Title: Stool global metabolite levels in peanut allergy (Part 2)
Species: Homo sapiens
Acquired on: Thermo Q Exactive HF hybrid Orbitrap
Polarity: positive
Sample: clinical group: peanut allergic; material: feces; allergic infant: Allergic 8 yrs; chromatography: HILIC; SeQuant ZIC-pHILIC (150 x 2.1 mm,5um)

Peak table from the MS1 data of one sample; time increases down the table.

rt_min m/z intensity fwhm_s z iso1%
21.80 146.9806 3.1e5 406 - -
21.82 116.0711 2.1e5 156 - -
21.87 123.0407 3.6e5 328 - -
21.87 156.1136 2.3e5 47 - -
21.87 84.0815 1.3e5 46 - -
22.67 137.9841 3.3e5 387 - -
23.55 130.0978 7.1e5 49 1 3
23.55 213.0986 2.2e5 220 - -
23.55 199.1193 2.2e5 48 - -
23.64 189.1793 5.2e5 185 - -
23.81 202.9219 2.6e5 262 - -
23.91 162.9295 1.4e5 283 - -
24.07 97.9919 4.5e5 390 - -
24.19 130.0979 1.8e5 16 1 4
24.24 180.0447 2.3e5 355 1 6
24.24 203.9559 1.2e5 13 - -
24.32 74.0608 1.7e5 151 - -
24.50 116.0711 1.4e5 118 - -
24.50 143.0400 1.3e5 48 - -
24.61 202.1917 2.8e5 187 - -
24.72 143.0399 1.2e5 7 - -
24.85 74.0608 1.5e5 9 - -
25.58 74.0608 1.6e5 161 - -
25.77 123.0408 2.5e5 22 - -
25.92 213.0986 1.7e5 27 - -
25.99 123.0407 1.7e5 25 - -
26.19 296.9190 1.4e5 48 - -
26.21 105.0428 5.1e5 31 - -
26.23 274.9369 1.2e5 39 - -
26.25 296.9170 1.6e5 26 - -
26.27 163.0616 7.2e5 53 - -
26.27 274.9350 1.4e5 23 - -
26.30 234.9183 4.7e5 37 - -
26.36 234.0776 3.9e5 115 1 4
26.67 164.0672 1.9e5 19 - -
26.89 164.0672 2.1e5 34 1 5
26.89 213.0987 2.1e5 67 - -
26.89 143.0399 1.5e5 36 - -
26.98 202.9218 2.0e5 29 - -
27.00 143.0399 1.8e5 26 - -
